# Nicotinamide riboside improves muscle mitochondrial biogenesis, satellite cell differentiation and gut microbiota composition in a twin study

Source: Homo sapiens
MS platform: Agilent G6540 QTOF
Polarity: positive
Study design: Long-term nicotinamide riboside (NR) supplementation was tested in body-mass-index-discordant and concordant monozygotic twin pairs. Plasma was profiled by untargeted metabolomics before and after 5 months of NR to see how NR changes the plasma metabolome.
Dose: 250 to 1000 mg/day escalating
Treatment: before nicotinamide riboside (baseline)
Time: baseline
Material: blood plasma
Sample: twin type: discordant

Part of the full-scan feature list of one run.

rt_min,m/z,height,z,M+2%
5.73,145.076,4.1e2,-,-
5.74,282.281,4.1e2,-,-
5.74,557.445,4.0e2,-,-
5.75,193.143,8.0e2,-,-
5.75,785.523,5.4e2,-,-
5.75,57.033,5.0e2,-,-
5.75,276.198,3.9e2,-,-
5.76,148.096,7.5e2,-,-
5.76,256.175,4.6e2,-,-
5.76,615.487,4.1e2,-,-
5.77,644.493,5.1e2,-,-
5.77,541.449,4.1e2,-,-
5.77,285.299,3.9e2,-,-
5.77,381.338,3.8e2,-,-
5.78,285.127,1.3e3,-,-
5.78,114.065,9.9e2,-,-
5.78,136.048,9.5e2,-,-
5.78,223.152,6.0e2,-,-
5.79,239.149,8.3e2,-,-
5.79,392.285,5.8e2,-,-
5.79,312.322,4.3e2,-,-
5.79,90.935,3.9e2,-,-
5.81,259.091,6.7e2,-,-
5.81,317.056,5.3e2,-,-
5.82,134.081,2.1e3,-,-
5.82,364.338,7.0e2,-,-
5.82,279.159,5.2e2,-,-
5.83,308.292,9.4e2,-,-
5.83,247.140,6.4e2,-,-
5.83,664.450,4.4e2,-,-
5.84,212.103,1.6e3,-,-
5.84,162.076,7.9e2,-,-
5.84,266.223,5.7e2,-,-
5.85,114.055,6.0e2,-,-
5.85,311.314,5.4e2,-,-
5.85,142.097,5.2e2,-,-
5.85,139.050,4.8e2,-,-
5.85,181.133,4.2e2,-,-
5.85,212.175,4.1e2,-,-
5.85,146.082,4.0e2,-,-
5.86,86.060,1.3e3,-,-
5.86,212.144,1.2e3,-,-
5.86,556.442,9.2e2,-,-
5.86,116.070,6.1e2,-,-
5.86,123.055,5.2e2,-,-
5.86,165.113,4.6e2,-,-
5.86,79.989,4.1e2,-,-
5.86,242.222,4.0e2,-,-
5.87,211.106,1.2e3,-,-
5.87,150.112,9.1e2,-,-
5.87,425.368,7.1e2,-,-
5.87,483.408,6.7e2,-,-
5.87,272.236,4.9e2,-,-
5.87,196.126,3.9e2,-,-
5.87,325.204,3.8e2,-,-
5.88,143.117,7.4e2,-,-
5.88,257.221,6.7e2,-,-
5.88,155.082,6.0e2,-,-
5.89,350.326,1.4e3,-,-
5.90,198.089,1.5e3,-,-
5.91,512.415,1.2e3,-,-
5.91,209.134,4.5e2,-,-
5.92,76.039,6.7e2,-,-
5.93,225.130,6.9e2,-,-
5.93,176.101,6.1e2,-,-
5.93,173.080,5.1e2,-,-
5.93,80.947,4.7e2,-,-
5.93,347.314,4.5e2,-,-
5.94,308.293,1.0e3,-,-
5.94,148.097,9.2e2,-,-
5.94,146.081,5.9e2,-,-
5.94,276.195,5.3e2,-,-
5.94,208.134,4.1e2,-,-
5.95,226.177,5.5e2,-,-
5.95,256.173,5.3e2,-,-
5.95,148.113,5.2e2,-,-
5.95,453.397,5.2e2,-,-
5.96,289.293,3.7e2,-,-
5.96,340.351,3.7e2,-,-
5.97,227.174,7.6e2,-,-
5.97,377.326,7.1e2,-,-
5.97,162.076,6.3e2,-,-
5.97,565.566,5.0e2,-,-
5.98,171.077,1.7e3,-,-
5.98,380.336,1.1e3,-,-
5.98,176.104,9.2e2,-,-
5.98,189.087,6.7e2,-,-
5.98,428.384,6.0e2,-,-
5.98,157.134,4.7e2,-,-
5.98,336.321,4.5e2,-,-
5.98,708.510,4.1e2,-,-
5.99,164.029,1.6e3,-,-
5.99,56.049,1.3e3,-,-
5.99,216.967,6.4e2,-,-
5.99,161.091,3.8e2,-,-
6.00,157.170,1.7e3,1,-
6.00,173.092,1.1e3,-,-
6.00,439.382,7.7e2,-,-
6.00,237.169,6.3e2,-,-
6.00,114.064,5.7e2,-,-
6.00,141.102,4.3e2,-,-
6.00,409.367,4.1e2,-,-
6.00,156.114,3.9e2,-,-
6.01,199.130,7.7e2,-,-
6.01,322.285,4.8e2,-,-
6.02,197.090,1.7e3,-,-
6.02,139.050,5.9e2,-,-
6.02,317.054,5.6e2,-,-
6.03,203.111,7.7e2,-,-
6.03,103.050,5.0e2,-,-
6.03,312.325,4.3e2,-,-
6.03,363.310,4.3e2,-,-
6.04,266.222,6.0e2,-,-
6.04,538.538,4.1e2,-,-
6.05,145.076,4.5e2,-,-
6.05,453.392,4.5e2,-,-
6.05,152.119,4.2e2,-,-
6.05,257.224,3.8e2,-,-
6.06,142.097,6.4e2,-,-
6.06,210.160,5.8e2,-,-
6.06,428.335,5.2e2,-,-
6.06,679.511,4.9e2,-,-
6.06,187.057,4.3e2,-,-
6.06,391.342,4.1e2,-,-
6.07,123.056,6.0e2,-,-
6.07,90.976,5.7e2,-,-
6.07,336.314,5.2e2,-,-
6.07,707.491,5.1e2,-,-
6.07,317.055,4.4e2,-,-
6.07,339.035,3.8e2,-,-
6.08,383.398,9.6e2,1,-
6.08,483.409,6.6e2,-,-
6.08,497.423,5.6e2,-,-
6.08,285.298,4.2e2,-,-
6.09,125.107,1.8e3,-,-
6.09,184.072,8.1e2,-,-
6.09,176.103,5.7e2,-,-
6.09,227.151,5.2e2,-,-
6.10,198.160,9.9e2,-,-
6.11,272.235,6.2e2,-,-
6.11,173.079,4.6e2,-,-
6.12,367.150,1.6e3,-,-
6.12,147.076,9.8e2,-,-
6.12,416.144,4.6e2,-,-
6.12,628.496,4.3e2,-,-
6.12,167.013,4.1e2,-,-
6.12,138.056,3.9e2,-,-
6.13,435.322,7.1e2,-,-
6.15,708.506,5.1e2,-,-
6.15,174.122,4.5e2,-,-
6.16,158.965,7.5e2,-,-
6.16,229.199,4.8e2,-,-
6.16,363.308,4.1e2,-,-
6.17,152.037,7.3e2,-,-
6.17,391.339,4.0e2,-,-
6.17,358.095,3.9e2,-,-
6.17,149.022,3.9e2,-,-
6.18,513.418,4.5e2,-,-
6.18,107.070,3.8e2,-,-
6.19,310.310,1.8e3,1,-
6.19,556.441,9.9e2,-,-
6.19,322.284,4.5e2,-,-
6.20,203.063,5.6e2,-,-
6.20,210.161,4.9e2,-,-
6.20,162.126,4.4e2,-,-
6.20,181.134,3.8e2,-,-
6.21,225.132,6.5e2,-,-
6.21,226.179,6.0e2,-,-
6.21,413.265,5.8e2,-,-
6.21,161.092,3.7e2,-,-
6.22,125.985,4.5e2,-,-
6.22,152.118,4.4e2,-,-
6.23,664.456,7.9e2,-,-
6.23,195.186,6.2e2,-,-
6.23,157.133,5.3e2,-,-
6.23,316.320,4.8e2,-,-
6.23,141.065,4.2e2,-,-
6.24,243.288,6.9e2,-,-
6.24,90.935,5.4e2,-,-
6.24,428.337,4.9e2,-,-
6.24,658.510,4.7e2,-,-
6.24,223.216,3.8e2,-,-
6.25,436.338,6.5e2,-,-
6.25,600.467,6.0e2,-,-
6.25,134.966,5.8e2,-,-
6.25,165.112,3.9e2,-,-
6.25,196.126,3.7e2,-,-
6.26,166.053,2.1e3,-,-
6.26,212.144,5.7e2,-,-
6.26,149.024,5.3e2,-,-
6.26,182.962,4.8e2,-,-
6.27,223.988,8.3e2,-,-
6.27,384.346,8.3e2,-,-
6.27,162.076,8.0e2,-,-
6.28,129.139,3.8e2,-,-
6.28,425.361,3.7e2,-,-
6.29,541.448,3.7e2,-,-
6.30,184.144,1.6e3,-,-
6.30,359.091,1.2e3,-,-
6.30,346.057,1.2e3,-,-
